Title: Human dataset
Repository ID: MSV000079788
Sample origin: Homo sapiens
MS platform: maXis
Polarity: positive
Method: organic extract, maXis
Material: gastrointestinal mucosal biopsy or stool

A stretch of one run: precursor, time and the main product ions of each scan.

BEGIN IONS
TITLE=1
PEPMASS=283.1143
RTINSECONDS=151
235.8888 9
224.0880 11
214.8800 12
209.0801 13
208.0668 11
206.0455 11
198.0436 12
195.0646 9
193.0791 12
152.9994 10
152.0322 9
137.0951 14
137.0607 12
136.0706 11
123.0789 9
121.1048 12
116.0901 9
114.0908 100
114.0517 10
99.0636 9
96.9540 10
93.0464 10
END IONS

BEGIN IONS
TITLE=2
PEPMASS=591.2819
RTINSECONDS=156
467.1855 27
407.2408 16
397.2068 23
351.2017 26
334.1554 16
329.1497 18
313.1607 22
309.1696 14
308.1688 100
283.1390 30
254.1498 14
246.0773 15
238.1179 43
237.1303 34
212.1012 75
209.1388 19
209.1008 21
203.1364 24
181.1115 14
132.0996 20
116.0687 13
110.0719 51
END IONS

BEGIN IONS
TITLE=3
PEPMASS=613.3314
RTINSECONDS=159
613.3328 100
606.2352 2
599.6948 2
471.0872 2
387.1883 3
357.1592 3
350.1690 3
341.1501 7
328.1889 3
327.1460 4
325.1546 3
313.1625 3
311.1440 4
309.1311 3
293.1307 3
288.1413 3
251.1269 3
231.0522 4
206.0941 4
199.0752 3
163.0719 2
116.0697 3
END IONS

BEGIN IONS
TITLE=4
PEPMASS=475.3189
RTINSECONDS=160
475.3199 100
374.6945 13
358.9881 16
341.2253 12
277.0596 13
272.0485 13
261.1560 15
251.1214 22
244.1267 12
240.0351 13
227.0712 12
226.1162 12
211.1218 12
208.1194 13
198.1228 12
193.0838 20
183.1100 12
156.0088 20
115.0931 14
113.0571 14
110.0686 27
53.9893 12
END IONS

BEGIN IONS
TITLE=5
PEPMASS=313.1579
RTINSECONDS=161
313.1571 21
283.1120 16
255.1148 15
238.9988 13
237.9964 24
198.0391 17
195.0990 15
183.0608 74
182.0841 15
181.0803 100
179.1018 16
166.0850 15
138.0638 24
137.0962 16
133.0624 54
123.0413 19
121.0829 37
120.0794 74
114.0916 23
108.0430 16
107.0840 16
97.0638 16
END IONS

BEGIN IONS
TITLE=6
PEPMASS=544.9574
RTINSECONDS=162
393.2239 23
287.0173 24
286.0184 11
285.0214 66
282.1465 16
281.1438 20
280.1397 66
271.1485 16
270.1398 13
262.1305 15
223.1586 17
209.1026 19
189.1184 16
181.1074 36
169.0977 25
158.0078 20
157.0163 16
156.0113 100
129.1007 16
120.0814 52
110.0709 57
108.0418 19
END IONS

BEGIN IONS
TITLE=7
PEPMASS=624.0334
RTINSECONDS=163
624.0325 2
622.0303 100
558.0162 4
541.0081 2
540.0067 14
477.9888 5
475.9930 3
457.9834 1
455.9873 3
415.9720 2
413.9775 2
393.9712 3
351.9597 1
331.9533 2
290.9274 1
289.9431 1
END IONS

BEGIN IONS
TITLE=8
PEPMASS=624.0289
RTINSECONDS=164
624.0292 2
622.0255 100
558.0108 4
541.0027 1
540.0021 13
477.9852 5
475.9895 3
455.9839 2
415.9703 2
413.9733 2
393.9662 3
351.9572 1
331.9514 1
289.9397 2
END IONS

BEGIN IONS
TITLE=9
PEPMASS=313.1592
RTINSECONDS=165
313.1586 26
283.1138 15
255.1183 19
237.1037 13
195.1044 22
184.0625 15
183.0603 93
182.0850 15
181.0811 100
170.0475 11
165.0544 18
139.0040 16
133.0653 23
124.0427 12
123.0803 21
123.0423 44
121.0576 13
120.0798 11
114.0888 51
111.0424 12
105.0713 12
99.0421 12
END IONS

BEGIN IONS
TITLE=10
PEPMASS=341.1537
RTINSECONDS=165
341.1502 30
323.1860 14
211.0912 32
209.0762 100
203.0540 14
198.1152 15
197.0743 13
193.1138 18
183.0619 44
183.0098 18
182.0484 14
165.0593 13
148.0843 12
134.0692 14
133.1066 13
123.1190 12
120.0832 12
116.1344 14
114.0897 13
111.0795 13
97.0650 13
55.9644 15
END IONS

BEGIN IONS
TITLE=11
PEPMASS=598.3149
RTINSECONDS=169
552.2956 16
551.2928 36
499.2399 24
417.7140 21
408.7078 12
361.1723 13
337.1588 12
284.1394 18
279.1188 18
256.1422 30
230.1134 14
209.0728 16
199.1431 60
175.1192 16
171.1488 58
167.0840 11
159.0922 26
159.0650 12
137.0758 15
136.0744 100
130.0639 15
119.0477 15
END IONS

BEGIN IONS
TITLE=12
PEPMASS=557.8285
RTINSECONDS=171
327.1391 11
297.1650 10
281.1723 12
267.1557 10
267.0949 12
262.1339 12
261.1536 13
223.1261 12
188.0986 12
184.0712 10
181.0880 10
177.1107 47
175.0960 11
166.0882 10
155.0967 14
146.0921 11
144.0762 21
139.0728 11
139.0067 12
133.0860 100
123.0794 12
102.0678 30
END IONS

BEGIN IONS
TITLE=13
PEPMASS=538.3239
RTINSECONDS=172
447.7421 51
309.1581 53
283.0819 54
281.1662 81
269.9538 51
261.0367 49
231.1720 49
229.0745 64
227.0599 52
221.1536 49
221.0294 63
213.0396 100
211.1514 54
204.0071 48
197.1288 61
196.1405 50
191.1424 48
179.0741 72
177.1181 50
164.1058 48
144.0706 48
133.0840 88
END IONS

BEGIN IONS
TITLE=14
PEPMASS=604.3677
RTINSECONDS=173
601.8351 11
601.3354 7
287.1425 5
255.1218 6
221.1425 10
200.1339 5
199.0847 6
188.1045 12
184.1022 6
184.0762 5
178.1163 5
177.1143 40
166.0937 9
155.1017 12
146.0960 12
144.0794 17
134.0901 6
133.0874 100
131.0712 9
124.0828 21
117.0909 12
102.0701 20
END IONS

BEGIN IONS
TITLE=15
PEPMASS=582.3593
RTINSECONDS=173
465.2253 16
399.0997 14
356.6659 14
345.6776 14
343.1673 24
309.1707 16
308.0583 14
307.1701 15
253.1128 16
230.0647 14
221.1405 21
213.1129 17
213.0897 15
193.0837 14
189.1037 14
177.1133 70
155.1028 17
146.0941 27
133.0874 100
117.0945 17
111.0738 24
102.0693 26
END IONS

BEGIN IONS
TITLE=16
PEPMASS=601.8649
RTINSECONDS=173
387.2048 21
311.1917 12
311.1460 15
281.1379 13
259.1411 14
255.1255 30
239.1279 14
229.0768 15
223.0914 17
222.1459 19
219.1179 12
199.1296 23
177.1144 64
166.0893 17
155.0992 20
146.0954 24
144.0773 37
133.0875 100
129.1046 13
124.0805 29
117.0928 21
102.0691 49
END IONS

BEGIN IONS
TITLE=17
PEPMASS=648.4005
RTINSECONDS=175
646.3792 10
335.1686 8
232.1316 13
221.1440 28
219.1270 14
210.1155 11
188.1106 14
177.1145 66
175.0993 8
168.1103 11
166.0941 14
155.1006 29
146.0975 16
144.0800 35
134.0916 10
133.0886 100
131.0727 12
124.0829 30
117.0934 15
111.0764 11
102.0703 32
89.0607 10
END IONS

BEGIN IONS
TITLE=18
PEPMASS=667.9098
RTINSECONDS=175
622.0397 9
383.2239 7
351.1485 8
263.1339 6
259.1157 6
232.1339 13
221.1408 21
210.1169 6
199.1318 6
190.1207 7
188.1035 15
184.0774 7
177.1157 64
175.0968 13
166.0922 18
155.1018 22
146.0972 14
144.0788 42
134.0922 10
133.0885 100
124.0818 16
102.0693 30
END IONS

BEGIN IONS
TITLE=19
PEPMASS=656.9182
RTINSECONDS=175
655.3672 14
388.2131 15
385.1878 14
311.1808 14
309.1929 15
295.1561 22
265.1682 14
223.0976 14
221.1430 39
213.1651 12
188.1066 21
181.0867 24
178.1166 16
177.1164 83
170.0990 14
155.0988 29
146.0977 13
144.0787 52
143.9883 12
133.0883 100
124.0810 18
102.0708 15
END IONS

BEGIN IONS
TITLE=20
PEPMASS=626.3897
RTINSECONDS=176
624.0448 39
623.0435 100
622.0441 3
559.0289 4
542.0193 3
541.0224 11
540.0187 2
480.0025 3
479.0019 5
478.0022 5
415.9787 3
413.9871 3
393.9747 3
369.1925 3
353.1939 3
331.9610 3
295.1549 3
289.9490 3
204.9776 2
181.0864 4
177.1148 3
133.0885 3
END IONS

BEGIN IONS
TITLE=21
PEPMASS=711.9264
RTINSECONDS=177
675.0859 10
493.0789 17
471.2521 15
424.0762 11
365.1990 14
353.1917 10
351.1820 14
295.1412 14
265.1635 13
221.1374 25
199.1269 13
188.1077 24
177.1138 64
166.0896 17
155.0990 15
146.0913 17
144.0766 21
134.0932 17
133.0871 100
124.0795 27
111.0730 10
102.0674 38
END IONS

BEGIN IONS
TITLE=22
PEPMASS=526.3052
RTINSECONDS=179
481.2613 11
393.2071 10
331.1733 9
305.1552 10
295.1511 13
253.1253 18
237.1317 16
229.1475 10
221.1380 18
199.0704 15
188.1025 10
181.0615 11
177.1113 60
166.0902 10
155.0981 12
146.0942 20
145.0611 40
144.0770 27
134.0908 14
133.0861 100
124.0807 16
102.0671 37
END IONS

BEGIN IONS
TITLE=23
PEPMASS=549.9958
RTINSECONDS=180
364.1490 12
325.1610 10
307.1465 10
300.1627 11
279.1523 12
275.1720 16
221.1400 15
217.0808 17
189.0909 10
181.0837 10
177.1129 30
166.0892 16
155.0984 24
146.0920 22
144.0764 22
134.0878 12
133.0858 100
129.1022 13
124.0796 27
120.0813 16
104.0527 17
102.0677 50
END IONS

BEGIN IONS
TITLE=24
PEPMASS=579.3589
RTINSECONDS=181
309.1754 11
297.1660 16
291.1219 12
281.1688 14
279.1612 16
251.1316 14
221.1436 38
199.1266 17
188.1047 16
179.0047 11
177.1153 19
166.0962 14
155.0995 18
146.0963 43
144.0791 12
134.0954 11
133.0883 100
131.0748 11
124.0820 26
123.0455 13
117.0941 14
102.0691 25
END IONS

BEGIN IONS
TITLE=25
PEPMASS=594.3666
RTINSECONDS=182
325.1719 8
323.1550 6
297.1776 11
251.0846 10
245.1576 6
233.0726 9
221.1408 20
210.1220 11
196.0932 9
188.1050 10
184.0767 12
177.1151 49
174.0736 10
166.0931 13
155.1009 13
146.0962 26
144.0797 11
133.0884 100
124.0824 26
113.0587 8
111.0773 10
102.0700 34
END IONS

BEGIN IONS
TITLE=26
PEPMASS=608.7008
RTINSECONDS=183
557.2985 15
415.1686 15
388.1468 16
323.1787 17
323.1442 16
321.1643 19
311.1386 19
309.1303 16
289.1754 15
275.1231 17
263.1302 24
201.1588 17
193.0826 16
177.1090 44
175.1004 20
155.0988 24
149.0938 15
144.0753 25
133.0862 100
125.0268 16
124.0803 41
102.0656 50
END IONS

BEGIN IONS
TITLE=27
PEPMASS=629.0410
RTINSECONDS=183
613.3365 16
523.2740 19
481.2552 15
325.2365 14
319.1142 16
295.1518 14
268.0834 17
260.7881 17
221.1445 19
210.1144 22
209.0859 15
188.1029 17
177.1111 57
166.0880 19
160.1056 14
155.0977 21
144.0748 56
134.0882 18
133.0846 100
131.0688 17
124.0788 21
102.0659 18
END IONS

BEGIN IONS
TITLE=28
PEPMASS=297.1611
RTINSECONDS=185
256.0063 8
239.9922 19
238.9991 15
237.9972 100
227.9954 7
227.0019 12
225.9965 27
221.1101 9
209.9848 17
208.9921 9
207.9865 51
199.9998 9
198.0010 35
183.1316 9
179.9918 26
178.0142 9
144.0614 7
138.9917 7
137.0881 8
133.9667 7
133.0630 11
123.0762 10
END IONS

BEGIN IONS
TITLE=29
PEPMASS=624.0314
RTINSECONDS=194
624.0311 2
622.0287 100
558.0142 5
541.0079 2
540.0047 16
477.9876 6
475.9925 3
457.9803 1
455.9852 4
415.9706 2
413.9749 2
393.9679 3
351.9577 1
331.9519 2
289.9431 1
END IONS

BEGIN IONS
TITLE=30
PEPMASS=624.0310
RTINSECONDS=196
624.0315 2
622.0286 100
558.0146 4
541.0052 1
540.0044 12
477.9878 4
475.9918 3
455.9860 3
415.9724 3
413.9763 2
393.9700 3
351.9588 1
331.9536 2
289.9424 1
END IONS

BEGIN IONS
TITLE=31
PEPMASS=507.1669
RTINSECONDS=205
376.1134 9
375.1097 28
372.0647 12
357.0995 24
354.0511 10
328.0740 13
314.0621 13
310.0633 15
300.0790 19
296.0492 12
284.0815 13
283.0714 11
282.0692 26
244.0557 9
243.0523 55
225.0424 71
210.1373 10
207.0314 60
189.0212 52
134.0694 26
133.0646 100
105.0691 9
END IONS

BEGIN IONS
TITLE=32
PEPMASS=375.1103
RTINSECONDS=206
375.1114 7
373.1670 14
357.1063 9
357.0687 8
269.0856 8
265.1389 18
263.1275 18
244.0593 10
243.0540 27
226.0472 9
225.0437 28
211.0280 7
209.9781 7
207.0304 34
190.0226 7
189.0221 27
183.0404 7
165.0466 7
147.9981 8
133.0643 100
119.0868 11
105.0709 12
END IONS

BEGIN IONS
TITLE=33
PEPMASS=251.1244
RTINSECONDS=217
232.2092 63
202.0018 59
195.0979 62
193.9695 44
192.9245 44
180.1449 41
173.1338 43
171.1128 57
157.0607 46
157.0184 52
153.9771 41
151.0070 47
150.0899 45
148.0078 50
147.0445 45
140.0692 53
139.0055 41
133.1005 53
133.0638 100
120.9962 58
107.0860 49
75.9734 52
END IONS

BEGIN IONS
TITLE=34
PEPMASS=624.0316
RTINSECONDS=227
624.0322 2
622.0281 100
558.0134 4
541.0069 1
540.0038 14
477.9864 5
475.9908 3
455.9859 2
415.9705 2
413.9743 3
393.9689 3
351.9588 2
331.9527 2
289.9414 1
269.9339 1
END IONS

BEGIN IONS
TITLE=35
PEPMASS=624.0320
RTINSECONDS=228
624.0316 3
622.0289 100
558.0142 4
541.0049 2
540.0041 12
477.9884 5
475.9913 3
455.9863 3
415.9703 2
413.9751 2
393.9692 3
351.9578 1
331.9530 2
289.9422 1
END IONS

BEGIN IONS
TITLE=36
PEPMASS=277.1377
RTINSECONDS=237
277.1373 100
275.1580 7
269.1017 7
236.1392 7
220.1156 13
218.1022 6
213.0048 7
210.0474 7
203.0798 7
195.9180 7
192.9965 7
192.0401 7
183.0059 7
169.9301 7
153.9923 7
133.0625 20
133.0277 9
132.1328 7
116.9813 7
109.1008 9
107.0798 10
99.9850 9
END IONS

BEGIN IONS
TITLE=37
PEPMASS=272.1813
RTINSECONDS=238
196.1389 15
195.1346 100
193.1538 10
177.1228 8
173.1288 8
168.1459 8
167.1406 27
153.0870 8
151.1447 36
149.1294 38
140.0759 7
139.0732 26
137.0940 10
135.0797 21
125.0934 18
123.1113 11
123.0803 8
121.0986 8
111.0787 13
109.0987 45
107.0836 8
95.0819 12
END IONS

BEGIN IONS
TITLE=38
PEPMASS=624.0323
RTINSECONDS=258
624.0302 3
622.0286 100
558.0142 4
541.0063 2
540.0043 13
477.9873 5
475.9917 4
457.9810 1
455.9850 3
415.9711 3
413.9763 2
393.9698 4
351.9584 2
331.9522 3
289.9428 1
END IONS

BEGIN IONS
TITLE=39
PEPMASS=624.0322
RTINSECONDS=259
624.0323 2
622.0286 100
558.0153 5
541.0063 2
540.0042 14
477.9872 6
475.9917 4
457.9812 1
455.9865 3
415.9720 2
413.9751 2
393.9696 4
351.9589 2
331.9517 2
290.9265 1
289.9429 1
269.9356 1
END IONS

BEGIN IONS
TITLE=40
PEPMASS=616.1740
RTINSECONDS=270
616.1744 100
614.1873 4
601.1496 2
594.3246 2
560.1627 2
559.1700 4
558.1684 12
557.9805 2
557.1605 38
555.1602 3
543.1496 3
540.0035 3
498.1463 3
475.9930 2
455.9913 2
353.0551 2
279.1177 2
184.0235 2
163.0152 2
149.0229 2
133.0674 4
123.0404 2
END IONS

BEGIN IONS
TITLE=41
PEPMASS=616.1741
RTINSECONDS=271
616.1746 100
614.1810 5
602.1423 1
559.2354 1
559.1674 3
558.2375 1
558.1628 13
557.1613 42
556.1672 1
555.1618 3
547.8069 1
543.1363 2
540.0008 2
535.1013 1
499.1525 1
498.1520 3
496.1428 1
455.9782 1
391.9534 1
319.0491 1
195.0924 1
134.0668 1
END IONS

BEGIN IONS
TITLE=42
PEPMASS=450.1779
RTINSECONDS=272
393.1152 67
385.0969 49
367.0487 59
335.1791 50
321.1972 77
319.1112 62
297.1299 77
279.1569 64
269.1053 54
249.0517 60
225.0085 52
194.9259 50
170.9881 64
166.0468 51
134.0655 48
133.0613 100
132.8301 56
131.0697 50
127.8738 52
123.0801 52
116.8969 53
64.9765 52
END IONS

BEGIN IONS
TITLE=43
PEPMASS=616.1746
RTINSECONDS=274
616.1743 100
614.4276 1
614.1754 6
601.1539 1
560.1772 1
559.1675 5
558.1641 17
557.2393 1
557.1609 52
556.1710 3
555.1633 3
543.1437 2
540.0095 1
499.1531 1
498.1484 4
497.1378 1
455.9833 1
449.8011 1
402.2638 1
300.1609 1
285.0988 1
133.0638 1
END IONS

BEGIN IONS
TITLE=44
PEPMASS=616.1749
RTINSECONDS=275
616.1746 100
614.1808 6
602.1815 1
601.1534 1
560.1921 1
559.1671 4
558.6719 1
558.1643 14
557.2783 1
557.1622 48
556.1730 1
555.1667 4
545.1467 1
544.1516 1
543.1436 1
527.1443 1
498.1503 4
497.1448 1
496.1458 1
477.9896 1
353.0577 1
326.0569 1
END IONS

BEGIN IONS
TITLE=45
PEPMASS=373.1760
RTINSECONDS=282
355.9545 16
343.2074 10
332.9396 18
317.1080 16
314.1155 11
312.9540 11
309.1957 11
306.9942 13
285.9440 10
271.9301 10
270.9836 11
243.0373 10
240.0685 12
231.0787 10
213.1819 12
201.0285 10
187.9651 10
175.0143 100
149.1321 10
147.0151 12
123.1132 12
117.9826 11
END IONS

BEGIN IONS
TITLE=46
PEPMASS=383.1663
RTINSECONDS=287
376.8026 11
331.1299 61
275.0678 14
272.0548 12
265.1745 12
256.9814 10
253.0517 10
253.0264 11
231.0730 18
227.0435 15
209.1385 11
193.0240 13
187.0751 10
185.1363 10
175.0371 13
175.0144 100
165.0841 10
151.0780 25
139.0690 11
133.0677 19
121.0597 11
107.0080 12
END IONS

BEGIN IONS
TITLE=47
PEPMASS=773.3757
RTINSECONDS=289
389.1966 4
388.1940 17
387.1924 69
333.1351 3
332.1325 14
331.1299 100
275.0669 6
231.0770 6
175.0145 7
END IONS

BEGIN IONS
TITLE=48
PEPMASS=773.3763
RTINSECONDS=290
562.0935 2
438.2013 2
437.1883 6
409.1769 3
389.1942 3
388.1954 22
387.1921 74
386.8661 4
383.1725 4
332.1331 16
331.2208 3
331.1300 100
301.6749 2
275.0677 7
249.1741 2
249.0880 4
231.0773 11
227.0506 5
175.0152 5
161.1428 2
133.0640 3
114.0900 3
END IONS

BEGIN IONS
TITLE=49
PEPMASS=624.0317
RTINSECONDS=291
624.0329 2
622.0286 100
558.0161 4
541.0063 2
540.0043 12
477.9888 5
475.9920 3
455.9858 3
415.9713 2
413.9755 2
393.9699 3
351.9584 1
331.9533 2
289.9436 1
287.9467 1
269.9366 1
END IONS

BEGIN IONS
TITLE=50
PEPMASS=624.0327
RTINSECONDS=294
624.0317 3
622.0287 100
558.0158 4
541.0062 2
540.0048 12
477.9887 6
475.9918 3
455.9851 3
415.9716 2
413.9769 2
393.9700 3
351.9589 2
331.9525 1
311.9477 1
END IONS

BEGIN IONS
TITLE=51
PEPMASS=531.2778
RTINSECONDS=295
264.1321 2
263.1296 10
157.1019 2
135.0810 8
134.0683 2
133.0655 16
129.0552 2
120.0896 9
119.0868 100
118.0859 1
117.0701 2
111.0441 2
107.0860 3
105.0700 1
104.0620 1
103.0543 1
91.0542 2
END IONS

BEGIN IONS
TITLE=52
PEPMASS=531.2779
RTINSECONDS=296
264.1349 2
263.1291 10
199.1124 1
177.0923 1
159.1175 1
157.1021 2
136.0839 2
135.0805 11
134.0694 2
133.0657 15
129.0551 2
120.0891 12
119.0864 100
118.0863 3
117.0702 2
111.0439 3
107.0857 4
103.0542 1
91.0548 1
END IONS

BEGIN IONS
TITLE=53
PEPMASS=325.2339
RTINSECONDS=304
325.2339 100
323.2454 11
269.1732 8
266.1884 7
262.1854 8
260.1616 8
251.1138 7
241.9910 8
233.1522 13
226.0862 7
210.9991 9
201.8579 8
195.0925 8
193.0986 8
185.1524 8
153.0191 9
149.1297 9
147.1243 10
123.0767 8
121.0587 7
118.8998 7
114.0942 10
END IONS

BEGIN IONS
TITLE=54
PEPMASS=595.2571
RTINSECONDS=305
578.2452 100
572.2474 38
539.1859 42
515.1467 37
447.1786 47
438.9779 38
423.2130 39
375.1037 44
374.0977 34
362.0916 66
355.2010 33
317.1065 33
316.0832 37
233.1490 68
232.0519 40
227.8411 40
217.1208 53
204.8967 36
191.1369 35
190.9583 46
129.1068 33
103.0378 46
END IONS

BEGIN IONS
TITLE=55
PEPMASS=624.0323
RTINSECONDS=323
624.0320 2
622.0285 100
558.0146 4
541.0059 2
540.0046 14
477.9872 6
475.9912 3
457.9808 1
455.9861 3
415.9712 2
413.9760 2
393.9694 4
351.9583 2
331.9534 2
289.9431 2
END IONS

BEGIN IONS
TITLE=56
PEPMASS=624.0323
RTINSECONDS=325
624.0317 3
622.0284 100
558.0155 4
541.0068 2
540.0041 14
477.9877 6
475.9915 3
457.9821 1
455.9857 4
415.9723 2
413.9759 2
393.9691 4
351.9614 1
331.9529 2
290.9273 1
289.9427 1
269.9339 1
END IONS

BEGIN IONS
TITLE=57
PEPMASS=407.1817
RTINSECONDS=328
407.1781 100
405.2565 15
404.0359 13
359.2453 14
347.2736 13
337.2030 23
323.2292 13
320.1879 12
319.1947 22
317.1595 13
312.8976 13
300.8295 13
292.9249 13
278.0179 12
259.2038 14
183.1482 13
173.0607 14
168.9977 16
161.1274 12
117.9804 15
99.0458 14
97.9922 13
END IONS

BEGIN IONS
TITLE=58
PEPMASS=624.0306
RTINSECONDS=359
624.0316 3
622.0285 100
558.0154 4
541.0062 2
540.0048 12
477.9883 5
475.9906 4
457.9806 1
455.9862 3
415.9714 2
413.9753 2
393.9687 4
351.9591 1
331.9532 2
289.9429 2
END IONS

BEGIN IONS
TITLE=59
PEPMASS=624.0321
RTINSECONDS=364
624.0323 2
622.0286 100
558.0141 4
541.0073 1
540.0046 11
477.9885 5
475.9927 2
455.9856 3
415.9712 2
413.9744 2
393.9694 3
351.9588 1
331.9531 2
289.9435 1
END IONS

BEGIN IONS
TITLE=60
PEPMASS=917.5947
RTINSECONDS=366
482.3099 5
481.3070 27
480.3057 72
463.3012 6
462.2960 27
439.2984 20
438.2957 53
421.2855 4
420.2839 7
419.2539 11
364.2610 7
341.2949 6
340.2918 20
339.2881 100
308.2939 10
284.2930 17
267.2867 4
266.2833 16
265.2511 4
216.0630 7
198.0543 5
155.0096 6
END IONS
